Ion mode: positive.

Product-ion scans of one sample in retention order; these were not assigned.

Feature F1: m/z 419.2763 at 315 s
419.2753; 100 | 417.7053; 2
417.3210; 3 | 417.2581; 14
417.2222; 9 | 414.4045; 2
411.7004; 3 | 397.1996; 2
383.1998; 2 | 371.6707; 2
365.2261; 2 | 356.1853; 3
349.1682; 2 | 340.3268; 2
328.2350; 2 | 326.1564; 3
320.6825; 2 | 302.1651; 3
298.1934; 2 | 293.1581; 2
281.2557; 2 | 281.1353; 2
275.1665; 2 | 251.1231; 2
224.1535; 2 | 213.1260; 2
201.0732; 2 | 193.1714; 2
177.1676; 2 | 157.0959; 2
137.0362; 2 | 109.0626; 2
104.1029; 2 | 95.0843; 2
83.0822; 2 | 83.0445; 2

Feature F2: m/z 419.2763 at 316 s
419.2768; 100 | 417.2629; 22
401.2967; 2 | 387.2553; 2
359.6692; 2 | 353.1385; 2
333.0985; 2 | 329.2502; 2
305.1297; 2 | 297.1328; 3
263.1015; 2 | 263.0573; 2
257.2172; 2 | 255.1569; 2
252.1475; 2 | 251.1008; 2
249.1518; 2 | 247.1205; 3
243.1312; 2 | 233.1492; 2
225.1360; 2 | 218.1280; 2
209.1225; 2 | 209.0960; 2
204.1232; 2 | 190.1141; 2
181.0486; 2 | 155.1113; 2
150.1359; 2 | 148.0849; 2
142.0775; 2 | 137.1281; 3
135.1148; 2 | 122.0949; 2
112.0727; 2 | 84.0878; 2

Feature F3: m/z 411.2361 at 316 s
411.2377; 100 | 409.2635; 24
397.2977; 9 | 393.2560; 10
373.9765; 10 | 370.3252; 8
361.2707; 10 | 334.0908; 8
307.1343; 11 | 287.2069; 9
274.1700; 11 | 273.1068; 8
267.1217; 11 | 253.2366; 8
239.0526; 10 | 235.0920; 11
217.1208; 9 | 216.1126; 9
211.0898; 11 | 211.0636; 9
206.0903; 8 | 201.1319; 8
201.0423; 8 | 184.1244; 9
169.0846; 8 | 161.0685; 9
147.1241; 12 | 137.0970; 13
129.0707; 9 | 113.0653; 9
99.0409; 9 | 97.0649; 9
95.0822; 8 | 87.0437; 8
77.0370; 10 | 75.0439; 9

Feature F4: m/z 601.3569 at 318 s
599.4179; 41 | 599.3497; 100
598.3622; 35 | 598.3308; 44
587.3524; 32 | 583.3491; 87
581.3268; 51 | 567.3217; 64
565.3375; 52 | 487.2956; 41
446.7147; 32 | 441.2520; 44
431.2624; 31 | 415.2804; 35
413.2574; 68 | 396.2531; 32
395.2477; 65 | 393.2143; 36
387.2459; 43 | 349.1559; 31
347.1804; 43 | 328.8635; 33
319.2343; 38 | 315.1782; 30
305.2092; 37 | 271.1496; 39
228.1320; 31 | 227.1298; 64
205.0887; 30 | 154.0885; 73
151.1034; 35 | 149.0949; 32
133.0857; 38 | 113.0590; 38
89.0592; 35 | 87.0655; 33

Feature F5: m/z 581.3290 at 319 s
581.3286; 100 | 579.3547; 31
579.3119; 21 | 578.3353; 17
567.3203; 5 | 549.4509; 4
524.3405; 5 | 493.2679; 4
447.2713; 5 | 443.2707; 5
439.2283; 5 | 421.2151; 7
409.2417; 6 | 394.2382; 8
393.2191; 10 | 363.2191; 4
319.1892; 5 | 289.1807; 5
285.1697; 5 | 273.1752; 4
267.1573; 7 | 263.2028; 4
239.1080; 4 | 227.1290; 5
215.0323; 4 | 200.1200; 4
197.0894; 4 | 191.1213; 6
177.1089; 6 | 153.0959; 8
143.1095; 5 | 133.0878; 7
125.0956; 6 | 123.1185; 6
123.0769; 9 | 117.0893; 5

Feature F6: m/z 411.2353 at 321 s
411.2337; 100 | 409.3112; 6
408.8364; 5 | 395.2927; 6
394.3461; 5 | 391.3257; 3
385.2426; 3 | 374.3218; 4
359.2561; 4 | 334.1602; 4
319.1197; 3 | 295.2493; 5
292.0102; 4 | 288.1495; 4
277.1424; 4 | 259.9892; 3
257.0478; 3 | 255.1223; 4
227.0621; 4 | 226.1068; 3
219.1711; 3 | 214.1025; 3
205.1444; 3 | 195.1219; 6
175.0741; 3 | 173.0088; 3
171.1111; 4 | 165.1327; 3
161.1284; 4 | 143.1021; 3
140.9855; 3 | 132.1195; 3
130.0707; 3 | 123.0791; 7
121.1002; 4 | 93.0698; 3

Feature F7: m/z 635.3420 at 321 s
635.3422; 100 | 633.4149; 17
633.3702; 17 | 633.2672; 4
632.3654; 5 | 620.4229; 4
617.3803; 4 | 611.3666; 6
546.3868; 4 | 503.9495; 4
478.7849; 4 | 477.2565; 4
475.2328; 4 | 472.2931; 3
437.1839; 4 | 425.2501; 4
375.2208; 4 | 339.1906; 4
335.2196; 4 | 333.1299; 4
319.2223; 8 | 317.2116; 10
309.2612; 3 | 308.1779; 4
277.1826; 5 | 253.1424; 4
249.1055; 4 | 227.1264; 13
211.1079; 4 | 191.1283; 6
187.1104; 4 | 183.1062; 5
177.1105; 8 | 97.1018; 4
95.0507; 5 | 89.0610; 6

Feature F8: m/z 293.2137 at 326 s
293.2110; 100 | 291.1949; 12
277.1065; 6 | 275.1917; 9
275.1633; 6 | 274.1965; 6
263.0582; 6 | 258.1757; 6
257.1605; 6 | 253.1092; 5
247.2081; 12 | 230.1643; 6
224.1256; 6 | 223.1365; 13
211.0850; 6 | 197.1274; 5
189.1235; 6 | 173.1020; 6
165.1231; 12 | 165.0778; 5
153.1283; 7 | 153.0904; 6
151.1098; 11 | 149.0865; 5
147.0785; 6 | 145.0973; 5
139.1105; 6 | 125.1010; 7
123.0828; 6 | 107.0846; 6
99.0806; 5 | 95.0494; 5
91.0540; 6 | 81.0678; 7

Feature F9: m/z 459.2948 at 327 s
459.2905; 100 | 457.3069; 34
456.3596; 5 | 440.2354; 7
439.3850; 5 | 439.2298; 4
420.2578; 5 | 415.2471; 6
393.1371; 6 | 387.4041; 4
357.1250; 5 | 353.1625; 5
352.6820; 5 | 350.3163; 9
342.7374; 5 | 341.2308; 5
320.1357; 5 | 295.1529; 5
288.1651; 5 | 267.1840; 7
259.1543; 4 | 245.0662; 4
235.1490; 5 | 233.1902; 4
219.0095; 5 | 203.0468; 5
181.0956; 5 | 167.1075; 5
156.0947; 5 | 153.1271; 5
152.1129; 4 | 123.0379; 4
121.0994; 6 | 99.0812; 4
99.0407; 4 | 97.0933; 5

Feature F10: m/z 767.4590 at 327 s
767.4610; 100 | 765.4858; 15
765.4359; 23 | 765.2375; 4
764.5220; 7 | 764.4683; 4
764.4178; 12 | 763.4982; 5
763.4462; 8 | 763.4175; 6
609.3065; 4 | 592.3544; 4
590.1125; 4 | 583.3153; 4
580.3603; 8 | 579.3481; 7
511.3294; 5 | 437.2355; 4
422.2385; 5 | 416.2220; 5
415.2372; 5 | 405.2722; 4
394.2224; 4 | 383.1712; 5
379.1833; 5 | 368.1546; 4
350.2113; 4 | 267.0938; 4
257.1759; 4 | 251.1296; 4
227.1255; 9 | 173.1168; 5
153.0869; 5 | 148.1194; 5
127.0750; 4 | 113.0574; 5

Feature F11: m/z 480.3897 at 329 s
480.3905; 100 | 478.8609; 5
478.4126; 21 | 478.2859; 5
477.3175; 11 | 477.2816; 5
417.2195; 4 | 404.2821; 5
368.3301; 6 | 351.3132; 21
351.2310; 6 | 350.3154; 87
337.2674; 7 | 328.1537; 5
282.2797; 4 | 281.2941; 9
265.1427; 5 | 255.9628; 4
240.2678; 6 | 239.1010; 5
238.0760; 5 | 221.0518; 5
200.1009; 30 | 199.1697; 29
181.1228; 4 | 180.0881; 4
177.0924; 7 | 171.0734; 4
171.0350; 5 | 166.0904; 11
165.1243; 5 | 131.0823; 7
127.1102; 6 | 123.1185; 5
109.0939; 4 | 105.0705; 4

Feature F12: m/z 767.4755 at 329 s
767.4719; 100 | 765.4447; 45
765.3904; 9 | 764.5005; 8
764.4307; 5 | 763.5123; 4
751.4219; 6 | 747.4532; 7
732.4440; 5 | 723.8249; 4
599.1281; 6 | 595.3358; 5
589.2855; 6 | 581.2810; 4
579.3484; 8 | 511.3337; 8
413.2604; 7 | 363.1878; 9
353.2187; 5 | 349.1950; 5
322.1710; 4 | 293.2063; 5
284.1388; 4 | 263.1621; 4
227.1292; 8 | 211.0963; 5
209.1218; 5 | 191.1456; 5
189.1108; 8 | 173.2078; 4
173.1219; 4 | 169.1053; 4
161.1333; 6 | 143.1117; 4
133.0951; 6 | 89.0597; 8

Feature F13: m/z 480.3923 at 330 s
480.3911; 100 | 478.4138; 16
478.3557; 5 | 477.3187; 5
477.2796; 12 | 419.2936; 4
405.1620; 4 | 397.2344; 5
387.1500; 5 | 371.1688; 4
371.1466; 5 | 368.3562; 5
365.1842; 5 | 364.1747; 5
352.3208; 5 | 351.3208; 29
350.3160; 78 | 350.2529; 4
324.3307; 5 | 291.1924; 5
289.1797; 4 | 281.2985; 21
277.1741; 5 | 255.9694; 6
240.2688; 7 | 231.0881; 4
227.1421; 4 | 200.1025; 13
199.1673; 8 | 178.1246; 4
167.1583; 7 | 151.1080; 5
145.0990; 6 | 131.0887; 4
117.0721; 6 | 109.0641; 5

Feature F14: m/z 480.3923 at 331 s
480.3928; 100 | 478.4132; 36
478.3627; 6 | 478.2922; 15
477.3191; 9 | 477.2946; 8
462.2414; 4 | 459.3631; 7
434.2856; 4 | 410.1750; 4
405.1622; 5 | 369.7175; 4
369.3342; 4 | 351.3225; 8
350.3181; 52 | 325.3221; 5
311.2323; 5 | 282.2805; 6
281.2925; 14 | 243.0567; 4
240.2668; 8 | 217.0730; 4
211.1393; 5 | 210.1540; 5
200.1701; 6 | 200.1010; 22
199.1711; 8 | 199.1276; 5
196.1042; 4 | 183.1218; 5
140.1109; 4 | 133.0935; 6
121.0995; 5 | 99.0453; 5
89.0609; 6 | 85.0630; 8

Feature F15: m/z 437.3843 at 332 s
437.3840; 100 | 435.3683; 17
435.3154; 18 | 435.2773; 12
435.2419; 6 | 434.3858; 2
421.3523; 2 | 417.2598; 2
407.7662; 2 | 405.3206; 2
405.2630; 1 | 403.2767; 2
379.1027; 2 | 374.0583; 2
305.2162; 3 | 283.1730; 3
281.2927; 2 | 249.1496; 2
208.1343; 2 | 207.1311; 2
207.1018; 2 | 200.1366; 2
199.1827; 2 | 195.1447; 1
177.1285; 2 | 173.0932; 2
161.1353; 2 | 157.0973; 17
155.0801; 2 | 140.0905; 2
139.0846; 6 | 133.0813; 2
119.0833; 2 | 119.0611; 2
99.0771; 2 | 81.0758; 1

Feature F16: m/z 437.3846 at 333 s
437.3846; 100 | 435.3696; 25
435.3177; 17 | 435.2767; 8
428.7461; 3 | 427.7667; 2
426.1860; 2 | 393.3983; 2
393.3423; 2 | 377.2592; 2
375.2494; 2 | 370.1714; 2
339.2661; 3 | 337.1777; 2
325.3158; 2 | 299.1836; 2
276.1520; 3 | 245.1101; 2
241.2713; 2 | 239.0613; 2
235.1972; 2 | 221.1634; 2
207.1003; 2 | 205.1585; 3
201.1389; 2 | 200.1345; 2
190.1243; 2 | 163.1165; 2
158.1094; 3 | 157.0954; 35
155.0796; 2 | 147.0800; 2
139.0857; 5 | 135.1236; 2
99.0402; 2 | 89.0580; 2

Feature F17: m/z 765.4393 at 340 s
765.4393; 100 | 763.5115; 6
763.4393; 16 | 762.1868; 4
761.5173; 5 | 761.4534; 5
652.8097; 4 | 597.4818; 4
593.3381; 6 | 580.3812; 5
577.3320; 6 | 575.4081; 5
575.3304; 6 | 559.2947; 4
533.2996; 6 | 493.2773; 5
470.2249; 4 | 437.2209; 5
401.2046; 4 | 388.2146; 5
351.2166; 4 | 303.1590; 4
301.1208; 4 | 293.2099; 4
272.0310; 4 | 249.1087; 4
243.0938; 4 | 242.1581; 4
227.1290; 10 | 223.1333; 4
184.0710; 8 | 168.0838; 4
167.1060; 4 | 133.0870; 10
115.0742; 4 | 89.0636; 7

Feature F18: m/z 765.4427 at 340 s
765.4390; 100 | 763.4174; 20
762.4587; 6 | 762.4094; 7
754.3985; 4 | 696.8703; 4
665.3606; 4 | 609.3195; 4
577.3342; 6 | 547.2402; 5
517.3191; 4 | 456.2824; 4
455.2311; 7 | 386.1802; 4
378.2259; 4 | 373.1577; 6
354.2316; 4 | 351.2172; 5
339.3289; 3 | 321.2530; 4
306.8378; 4 | 277.2654; 4
242.1653; 4 | 221.1144; 4
213.1106; 5 | 211.1340; 3
203.0232; 5 | 198.1517; 3
193.0808; 4 | 189.1113; 4
187.1113; 4 | 184.0700; 3
171.0923; 5 | 157.1032; 4
135.1222; 3 | 131.0869; 4

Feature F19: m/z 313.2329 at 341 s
313.2349; 100 | 311.3049; 12
311.2309; 9 | 311.1661; 18
302.0785; 8 | 297.2933; 7
296.2950; 7 | 283.2841; 7
283.1664; 19 | 279.2302; 14
276.2110; 11 | 269.2379; 6
267.1641; 13 | 263.0809; 6
250.1597; 10 | 238.1706; 9
231.2089; 10 | 223.1090; 8
196.1213; 7 | 195.1159; 7
180.0931; 8 | 179.0682; 7
178.0778; 9 | 175.0794; 7
168.0681; 6 | 167.1470; 9
165.0776; 6 | 135.1178; 10
125.1362; 9 | 112.0830; 10
111.0755; 10 | 97.1043; 7
93.0702; 7 | 89.0589; 8
87.0535; 6 | 81.0721; 12

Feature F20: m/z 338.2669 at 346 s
338.2701; 100 | 336.2065; 10
331.2076; 7 | 321.2896; 12
321.2385; 17 | 320.2424; 16
319.2707; 7 | 317.1749; 8
282.2722; 9 | 269.2373; 13
267.1973; 9 | 263.1984; 10
255.2070; 8 | 244.0939; 13
234.1624; 11 | 230.2421; 12
220.1282; 12 | 213.0560; 10
212.1436; 11 | 193.1221; 12
191.0745; 10 | 180.0428; 10
164.1490; 8 | 141.0582; 14
123.0864; 9 | 121.1033; 11
117.0909; 13 | 115.0558; 10
113.0718; 12 | 109.1024; 10
100.0859; 10

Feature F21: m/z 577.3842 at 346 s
577.3917; 100 | 575.4238; 11
575.3520; 29 | 575.3193; 25
575.0847; 10 | 574.4872; 8
574.3773; 11 | 574.3318; 13
561.3386; 10 | 559.3846; 9
545.2028; 8 | 437.2565; 9
435.2943; 9 | 415.2310; 11
401.1590; 9 | 400.2531; 9
373.2361; 9 | 362.2061; 10
315.2834; 14 | 309.2061; 10
309.1802; 10 | 291.1865; 8
275.1218; 9 | 257.1208; 10
251.0797; 10 | 230.1429; 9
209.1201; 8 | 205.1690; 9
173.0986; 9 | 168.1089; 8
166.0845; 8 | 165.1295; 9
149.0988; 8 | 130.1039; 8
121.0770; 8 | 95.0854; 15

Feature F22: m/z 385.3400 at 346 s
383.3264; 19 | 383.2742; 9
371.1793; 6 | 369.4555; 9
368.3330; 19 | 367.3264; 44
365.2904; 10 | 364.1868; 9
354.1846; 8 | 349.2692; 8
340.2923; 9 | 338.0906; 9
327.1901; 6 | 327.1426; 8
325.2717; 7 | 323.2685; 6
299.3098; 9 | 293.0900; 11
283.2684; 7 | 283.1284; 6
282.2810; 100 | 273.1655; 6
250.1249; 11 | 226.1026; 10
225.2219; 19 | 193.1930; 10
189.1268; 8 | 181.1156; 7
169.1349; 8 | 153.1407; 8
147.1184; 6 | 139.0782; 6
131.0791; 31 | 127.0720; 6
125.0546; 6 | 121.1037; 9

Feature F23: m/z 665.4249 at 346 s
663.4161; 100 | 663.3316; 54
662.4442; 28 | 662.3997; 27
658.4001; 30 | 651.3898; 41
648.3842; 25 | 627.4271; 27
586.3488; 23 | 583.2855; 23
549.3446; 26 | 508.3136; 23
494.3490; 27 | 476.2459; 22
475.2890; 28 | 467.3318; 25
459.2997; 27 | 437.2485; 24
424.7109; 22 | 407.2412; 23
373.1597; 31 | 369.2176; 24
357.2594; 23 | 338.2649; 35
333.1581; 26 | 283.1619; 44
282.2806; 23 | 263.1025; 28
259.1968; 24 | 249.1425; 23
225.1037; 24 | 215.1330; 29
202.1222; 28 | 179.0908; 26
163.0165; 31 | 87.0620; 23

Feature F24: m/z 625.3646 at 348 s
623.0306; 22 | 622.0290; 100
558.0157; 4 | 540.0064; 11

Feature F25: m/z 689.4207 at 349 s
689.4216; 16 | 687.9180; 50
687.4280; 100 | 687.3677; 22
686.4327; 17 | 685.4211; 10
672.4116; 16 | 509.2286; 10
501.3119; 10 | 494.2683; 10
485.3031; 9 | 484.3287; 15
483.3009; 11 | 454.7435; 12
443.3236; 10 | 427.7649; 11
427.2764; 12 | 346.7196; 10
325.3258; 9 | 317.1676; 11
285.1471; 9 | 281.2927; 9
275.1708; 11 | 261.2489; 11
259.1642; 22 | 257.1540; 14
227.1219; 10 | 224.1193; 15
204.1392; 10 | 203.0637; 11
196.0845; 10 | 179.1110; 10
142.0894; 10 | 135.1066; 9
116.0640; 9 | 111.0791; 15

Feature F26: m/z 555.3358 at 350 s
555.3431; 100 | 553.4382; 9
553.3645; 23 | 553.3332; 25
553.2809; 21 | 552.8621; 16
552.4196; 12 | 552.3528; 12
552.3213; 8 | 535.3397; 9
531.2468; 8 | 519.3704; 15
519.3175; 8 | 498.3517; 7
461.2516; 11 | 415.1892; 8
380.2147; 10 | 362.1396; 8
355.1895; 10 | 313.2691; 7
299.1482; 16 | 282.2793; 11
228.1308; 7 | 227.1297; 23
193.1570; 8 | 193.1185; 9
178.1128; 8 | 177.1083; 9
167.1082; 7 | 156.0719; 7
155.1009; 9 | 125.0997; 14
119.0627; 8 | 102.0654; 9
99.0444; 8 | 80.0550; 8

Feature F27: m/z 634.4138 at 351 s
632.4319; 15 | 631.4102; 27
619.3632; 6 | 616.4142; 17
596.3929; 7 | 585.4006; 5
549.3146; 5 | 531.3208; 5
519.3297; 5 | 513.3165; 5
499.3106; 5 | 494.6805; 7
473.3675; 5 | 472.3628; 28
456.3591; 5 | 455.3550; 32
454.3542; 100 | 436.3465; 11
433.2375; 5 | 424.3402; 6
367.2075; 6 | 361.2068; 5
313.0874; 5 | 268.1470; 5
225.1106; 6 | 175.0729; 5
172.0962; 13 | 167.1078; 5
155.0883; 11 | 154.0856; 27
142.0857; 7 | 133.0812; 7
124.0767; 16 | 115.0900; 5
93.0745; 5 | 89.0589; 12

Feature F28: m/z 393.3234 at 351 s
393.3234; 100 | 391.2533; 4
391.1977; 11 | 375.2510; 8
370.1897; 4 | 367.3348; 4
367.1797; 5 | 361.3311; 5
352.6541; 5 | 350.3027; 9
350.1731; 4 | 349.2855; 8
340.6959; 4 | 339.1062; 4
332.1756; 4 | 307.3183; 4
295.1907; 4 | 282.2837; 14
275.0946; 4 | 235.1472; 4
223.0818; 5 | 221.0485; 5
219.2110; 4 | 219.1377; 5
191.1443; 4 | 184.1438; 4
179.1425; 4 | 159.1078; 4
149.0643; 4 | 137.1339; 4
125.0858; 6 | 119.0528; 5
109.0697; 5 | 107.0873; 4
103.0513; 5 | 93.0685; 4

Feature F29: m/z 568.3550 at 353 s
568.3474; 100 | 566.3558; 11
566.2995; 22 | 565.8346; 9
565.3522; 25 | 565.3031; 44
551.3389; 8 | 549.3752; 11
548.3646; 6 | 523.3986; 8
513.3634; 7 | 466.7839; 6
424.2804; 7 | 383.2317; 7
333.1817; 7 | 313.2735; 7
311.1397; 9 | 307.2643; 75
282.2766; 13 | 276.1622; 6
243.1501; 8 | 239.1624; 6
232.1294; 8 | 227.1232; 6
225.0945; 7 | 183.0987; 8
177.1112; 12 | 174.0602; 6
166.0874; 6 | 155.1034; 7
133.0842; 20 | 113.0748; 8
95.0882; 6 | 89.0590; 26
80.0553; 7

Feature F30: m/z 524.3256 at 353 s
524.3256; 100 | 522.4087; 4
522.3389; 9 | 521.8134; 9
521.3439; 28 | 509.3544; 9
508.3812; 4 | 507.3733; 4
505.3032; 4 | 475.3028; 4
441.2647; 4 | 383.2482; 4
373.2279; 5 | 337.2415; 5
333.1945; 6 | 308.2758; 12
307.2621; 39 | 293.2101; 7
282.2762; 4 | 265.2534; 4
237.1671; 4 | 231.1407; 4
195.1342; 5 | 184.0734; 12
166.0893; 6 | 161.1375; 9
156.0754; 10 | 155.0996; 7
149.0971; 6 | 133.0852; 10
104.1073; 5 | 89.0573; 8
85.0982; 5 | 85.0249; 4
81.0690; 8

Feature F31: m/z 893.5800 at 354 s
893.5791; 100 | 891.6429; 1
891.5244; 1 | 891.3035; 1
891.0318; 1 | 890.6245; 3
890.5641; 2 | 890.4875; 1
889.6259; 2 | 889.5607; 2
878.5262; 1 | 840.4768; 1
829.8310; 1 | 779.4754; 1
631.2908; 1 | 535.3062; 1
463.2427; 1 | 439.3644; 1
399.2279; 1 | 396.9406; 1
352.2101; 1 | 327.2545; 1
326.3235; 1 | 325.3193; 3
308.2701; 1 | 307.2628; 1
293.1409; 1 | 274.2784; 1
263.2392; 1 | 251.1178; 1
234.2139; 1 | 195.0638; 1
190.1306; 1 | 158.0916; 1
123.0416; 1 | 107.0920; 1

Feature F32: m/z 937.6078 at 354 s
937.6067; 100 | 935.5317; 2
935.0494; 1 | 934.6575; 2
934.5652; 2 | 933.6641; 3
875.3706; 1 | 824.5078; 1
823.5071; 3 | 754.4595; 1
711.3861; 1 | 640.3481; 1
639.3367; 1 | 606.4051; 1
594.2985; 1 | 593.2798; 1
477.2904; 1 | 402.3289; 1
349.2319; 1 | 346.3043; 1
331.1734; 2 | 326.3251; 2
325.3242; 6 | 308.2529; 1
307.2639; 5 | 289.2316; 1
265.1646; 1 | 246.2371; 1
242.2943; 1 | 199.1327; 1
197.0560; 1 | 184.0683; 1
177.1148; 1 | 175.0955; 1
134.0880; 1 | 107.0878; 1

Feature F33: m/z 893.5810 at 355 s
893.5824; 100 | 891.6320; 1
891.5258; 2 | 890.6226; 1
890.5092; 1 | 889.6336; 3
889.5458; 1 | 872.5956; 1
780.4779; 1 | 779.4701; 2
774.4565; 1 | 755.0593; 1
681.3721; 1 | 549.2636; 1
547.3496; 1 | 500.9388; 1
499.2947; 1 | 326.3249; 2
325.3263; 3 | 308.2655; 1
307.2638; 2 | 297.1497; 1
267.1540; 1 | 233.1493; 1
233.1154; 1 | 189.1105; 1
185.1162; 1 | 184.0700; 1
89.0581; 2

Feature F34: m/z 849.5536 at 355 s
849.5560; 100 | 847.5897; 2
847.5345; 1 | 847.4910; 1
847.4471; 1 | 846.6022; 2
846.5095; 2 | 845.5930; 3
830.5643; 1 | 735.4606; 3
735.3805; 1 | 679.3387; 1
609.3739; 1 | 551.3052; 2
517.7265; 1 | 511.3562; 1
465.2618; 1 | 438.2058; 1
437.2520; 1 | 382.2327; 1
348.2367; 1 | 343.1557; 1
337.2722; 1 | 326.3325; 1
325.3246; 3 | 324.3129; 1
313.2644; 1 | 309.2739; 1
308.2679; 1 | 307.2627; 2
276.2029; 1 | 194.1262; 1
184.0717; 1 | 137.0953; 1
133.0907; 1 | 131.0729; 1

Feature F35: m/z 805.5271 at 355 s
805.5278; 100 | 803.4975; 2
803.4483; 2 | 802.5126; 1
802.4147; 1 | 801.5722; 3
801.5237; 2 | 801.4802; 1
786.4675; 1 | 701.8978; 1
693.4414; 1 | 692.4180; 2
691.4578; 2 | 691.4155; 2
582.3546; 1 | 579.2997; 1
511.3177; 1 | 507.2848; 1
479.3284; 1 | 476.3746; 1
451.2056; 2 | 434.1930; 1
384.2604; 1 | 358.2382; 1
325.3207; 6 | 317.1724; 1
307.2655; 2 | 281.2912; 1
279.1539; 1 | 231.1318; 1
227.1331; 1 | 205.1524; 1
195.1451; 1 | 191.1737; 1
169.0818; 1 | 83.0482; 1

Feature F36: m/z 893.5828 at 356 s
893.5798; 100 | 891.6398; 1
891.5616; 1 | 891.4701; 2
890.6364; 2 | 890.5568; 2
889.6240; 2 | 889.5344; 2
795.5469; 1 | 781.2899; 1
779.4719; 1 | 711.9302; 1
555.2576; 1 | 552.3066; 1
437.2093; 1 | 385.2097; 2
379.3374; 1 | 326.3267; 1
326.2829; 1 | 325.3199; 6
308.2597; 2 | 307.2657; 4
307.1896; 1 | 282.2754; 1
221.1352; 1 | 209.1457; 1
195.0778; 1 | 181.0501; 1
151.1448; 1 | 136.0544; 1
133.0945; 2 | 125.0945; 2
95.0826; 1 | 89.0667; 1
81.0331; 2 | 75.0409; 1

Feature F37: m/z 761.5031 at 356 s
761.5010; 100 | 759.5180; 1
759.4338; 2 | 759.3834; 2
758.5386; 1 | 758.4439; 2
757.5596; 2 | 743.5026; 1
716.0486; 1 | 663.4606; 1
647.3947; 3 | 623.3415; 1
608.3508; 1 | 578.8642; 1
574.3187; 1 | 519.2573; 1
517.6628; 1 | 463.2474; 2
433.1902; 2 | 433.1625; 1
415.2268; 1 | 411.2529; 1
325.3237; 4 | 309.2608; 2
308.2700; 2 | 277.2166; 2
227.1250; 1 | 222.1396; 2
221.1276; 2 | 213.1121; 1
173.1239; 1 | 141.0920; 1
137.0954; 1 | 133.0850; 2
131.0713; 1 | 109.1027; 1

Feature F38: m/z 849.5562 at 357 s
849.5542; 100 | 847.5160; 4
847.4415; 3 | 847.0237; 1
846.6108; 2 | 845.6053; 2
828.5341; 2 | 827.8781; 1
751.5125; 2 | 735.4534; 2
666.9216; 2 | 666.4069; 3
624.3200; 1 | 606.3534; 1
606.1769; 1 | 599.4387; 1
551.3082; 2 | 539.3195; 1
475.3002; 2 | 441.2738; 1
436.2401; 1 | 377.2043; 2
354.1715; 1 | 331.1817; 1
326.3226; 2 | 325.3246; 10
308.2643; 1 | 307.2616; 2
305.1534; 1 | 301.2183; 1
191.1132; 1 | 184.0782; 2
173.1069; 1 | 121.0954; 1
111.1138; 1 | 89.0564; 1

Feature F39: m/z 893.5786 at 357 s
893.5793; 100 | 891.5683; 2
891.4896; 5 | 890.6409; 5
890.4857; 2 | 889.6177; 2
889.5756; 2 | 889.4899; 2
873.6076; 2 | 848.8785; 2
796.5327; 2 | 795.5500; 2
644.3570; 2 | 608.3865; 2
595.3401; 3 | 557.3488; 2
556.2727; 2 | 552.3839; 2
549.3714; 2 | 489.2265; 2
465.3311; 2 | 419.2213; 2
393.3649; 2 | 393.3302; 2
383.2066; 1 | 325.3233; 19
317.1645; 2 | 308.2705; 5
307.2753; 2 | 293.2126; 3
283.2668; 2 | 253.1438; 2
183.0636; 2 | 175.1460; 2
145.1034; 2 | 111.0809; 2

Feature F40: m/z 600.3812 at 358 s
600.3762; 100 | 598.7001; 8
598.4022; 9 | 597.8812; 8
597.4155; 4 | 597.3453; 7
589.8934; 6 | 589.3877; 6
479.9691; 2 | 434.7715; 2
397.2893; 2 | 361.2574; 2
339.2348; 3 | 317.2394; 3
315.1203; 2 | 309.1857; 3
296.1898; 2 | 289.2230; 2
254.1456; 2 | 243.1482; 7
221.1376; 6 | 214.1325; 3
199.1237; 6 | 177.1120; 11
134.1004; 2 | 133.0871; 7
124.0803; 2 | 111.1127; 2
99.1141; 3 | 99.0839; 2
89.0567; 3 | 85.1031; 4
80.0534; 3
